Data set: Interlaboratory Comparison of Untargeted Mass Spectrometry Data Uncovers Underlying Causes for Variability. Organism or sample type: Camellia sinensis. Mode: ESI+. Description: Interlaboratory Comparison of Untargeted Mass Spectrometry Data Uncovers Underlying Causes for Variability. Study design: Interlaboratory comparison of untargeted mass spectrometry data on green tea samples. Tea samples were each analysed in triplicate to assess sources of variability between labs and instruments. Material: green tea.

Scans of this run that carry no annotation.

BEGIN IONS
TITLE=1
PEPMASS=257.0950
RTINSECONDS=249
136.9309 100
137.0234 69
147.0463 52
148.0525 9
177.9558 9
223.0753 11
239.0658 13
239.0808 8
240.0638 10
241.0837 47
END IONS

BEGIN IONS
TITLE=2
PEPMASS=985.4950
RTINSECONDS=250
453.3370 100
454.3401 34
471.3471 11
615.3898 84
616.3934 35
617.3954 8
647.3797 20
648.3827 9
809.4318 27
810.4344 13
END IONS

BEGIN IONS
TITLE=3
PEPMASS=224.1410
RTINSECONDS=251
79.0552 8
93.0703 29
97.9698 10
101.9501 8
119.0479 4
121.0660 31
141.9607 4
165.0547 100
166.0578 12
182.9624 4
END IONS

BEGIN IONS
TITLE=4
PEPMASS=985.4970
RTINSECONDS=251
453.3365 100
454.3402 33
471.3471 11
615.3893 86
616.3928 34
617.3961 7
647.3784 19
648.3813 8
809.4308 26
810.4344 12
END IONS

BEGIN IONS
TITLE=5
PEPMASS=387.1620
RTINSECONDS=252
285.0761 3
313.0711 9
369.1338 100
369.1899 4
370.1372 24
371.1397 4
END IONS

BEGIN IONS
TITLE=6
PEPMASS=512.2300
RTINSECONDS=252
177.0544 100
275.0065 28
327.1725 46
349.0073 29
415.1833 17
453.3356 85
454.3349 35
471.3294 17
471.3537 50
472.3484 16
END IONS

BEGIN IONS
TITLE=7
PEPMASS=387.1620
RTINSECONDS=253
285.0762 3
313.0708 10
369.1337 100
369.1883 2
370.1369 24
371.1382 4
END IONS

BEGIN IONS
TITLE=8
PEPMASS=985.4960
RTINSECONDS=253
453.3365 100
454.3397 30
471.3477 13
597.3767 10
615.3895 97
616.3927 40
617.3964 9
647.3792 17
809.4317 26
810.4327 12
END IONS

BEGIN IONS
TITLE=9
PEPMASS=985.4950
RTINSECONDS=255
453.3372 97
454.3402 28
471.3441 14
597.3787 32
598.3785 15
615.3887 100
616.3923 42
647.3783 19
791.4200 15
809.4306 28
END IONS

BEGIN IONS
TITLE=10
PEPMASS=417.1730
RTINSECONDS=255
167.0690 4
257.0820 9
299.0911 40
300.0931 7
327.0865 100
328.0897 19
329.0874 3
399.1447 58
400.1480 13
END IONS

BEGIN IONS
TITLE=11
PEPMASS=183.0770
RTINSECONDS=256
91.0551 2
97.9700 10
109.0634 4
119.0503 6
123.0442 4
137.0605 36
138.0626 4
141.0557 4
165.0553 100
166.0590 12
END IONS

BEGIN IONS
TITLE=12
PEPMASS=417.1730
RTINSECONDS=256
167.0717 25
191.0742 43
257.0815 100
258.0845 19
299.0835 24
299.1005 19
327.0861 85
328.0937 20
399.1449 64
400.1422 18
END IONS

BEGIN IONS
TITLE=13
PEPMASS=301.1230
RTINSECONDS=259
123.0449 29
137.0604 27
149.0597 2
151.0754 4
165.0557 87
166.0592 10
179.0714 100
180.0750 14
191.0720 14
283.0992 2
END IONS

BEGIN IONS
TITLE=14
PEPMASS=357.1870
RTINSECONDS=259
123.0453 29
165.0569 14
221.1173 36
225.0779 10
235.1319 14
283.0625 20
301.1089 70
315.1229 100
328.2284 14
339.1220 33
END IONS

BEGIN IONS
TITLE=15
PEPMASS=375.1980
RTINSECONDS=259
123.0434 11
165.0560 13
179.0722 12
221.1178 23
235.1345 10
301.1064 100
302.1122 20
357.1350 6
357.1689 38
358.1696 9
END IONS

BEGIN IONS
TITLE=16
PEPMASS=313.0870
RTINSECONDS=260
243.0657 67
244.0707 13
257.0810 15
271.0592 8
285.0760 100
286.0794 22
END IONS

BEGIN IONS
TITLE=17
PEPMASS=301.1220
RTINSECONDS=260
121.0288 38
123.0463 24
137.0589 17
153.0562 29
165.0562 75
179.0714 100
191.0723 16
207.0619 16
259.0964 29
282.2215 21
END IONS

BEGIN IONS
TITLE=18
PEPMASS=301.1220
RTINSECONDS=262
121.0285 49
153.0547 100
161.0598 36
165.0553 48
178.0882 28
179.0704 29
259.0972 47
282.2254 24
283.0960 19
283.2240 17
END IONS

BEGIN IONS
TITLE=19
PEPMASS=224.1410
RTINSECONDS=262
79.0539 8
93.0702 33
97.9685 5
101.9510 9
119.0514 7
121.0653 26
141.9604 4
165.0546 100
166.0590 12
182.9596 4
END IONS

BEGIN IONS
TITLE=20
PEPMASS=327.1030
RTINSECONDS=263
178.0629 54
191.0714 28
193.0863 53
207.1034 21
267.0681 16
295.0597 19
297.0763 22
299.0925 100
300.0969 23
312.0631 34
END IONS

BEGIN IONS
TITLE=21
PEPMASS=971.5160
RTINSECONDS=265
439.3569 100
440.3608 33
441.3631 5
457.3666 7
601.4100 56
602.4137 22
633.3990 24
634.4039 11
795.4505 14
796.4542 7
END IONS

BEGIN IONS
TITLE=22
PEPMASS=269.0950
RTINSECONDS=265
121.0276 26
121.0631 27
131.0864 24
137.0247 26
137.0573 24
153.0180 25
163.0384 20
213.0939 20
229.0995 19
243.0670 100
END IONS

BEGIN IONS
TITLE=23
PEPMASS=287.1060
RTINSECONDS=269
123.0439 21
135.0455 42
139.0385 19
149.0607 18
153.0546 40
163.0385 93
177.0557 39
259.0956 28
269.0809 100
270.0851 15
END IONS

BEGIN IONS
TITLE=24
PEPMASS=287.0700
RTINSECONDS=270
123.0441 93
135.0820 28
139.0399 58
147.0453 36
153.0548 100
154.0584 22
161.1016 19
163.0389 42
184.9943 19
269.0789 29
END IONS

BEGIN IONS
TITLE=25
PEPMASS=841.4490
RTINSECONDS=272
141.0197 8
159.0297 6
451.3175 7
452.3224 15
453.3338 21
454.3375 7
469.3302 50
470.3351 100
471.3406 44
472.3466 8
END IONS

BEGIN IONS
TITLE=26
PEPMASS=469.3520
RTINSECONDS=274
175.1481 62
187.1481 21
215.1446 21
233.1549 48
237.1495 25
377.1020 28
423.3269 30
433.3108 39
451.3217 100
452.3268 42
END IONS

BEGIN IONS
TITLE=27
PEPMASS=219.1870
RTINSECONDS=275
119.0489 24
119.0861 9
131.0849 18
136.9326 32
145.1020 54
146.1064 7
163.0400 9
173.1327 46
178.1219 19
203.1435 100
END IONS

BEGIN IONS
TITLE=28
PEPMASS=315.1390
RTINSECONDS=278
123.0443 14
149.0594 16
151.0773 6
167.0720 4
179.0709 100
180.0740 12
193.0860 96
194.0887 11
205.0868 12
282.2236 4
END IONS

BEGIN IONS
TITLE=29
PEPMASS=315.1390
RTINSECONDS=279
123.0449 16
149.0602 14
151.0759 7
165.0912 3
179.0712 97
180.0748 11
193.0868 100
194.0900 13
205.0872 12
END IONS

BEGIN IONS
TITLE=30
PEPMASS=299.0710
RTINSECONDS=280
135.0445 30
147.0460 28
153.0558 61
165.0534 40
167.0716 45
177.0557 100
269.0797 35
271.0968 29
281.0834 32
284.0698 56
END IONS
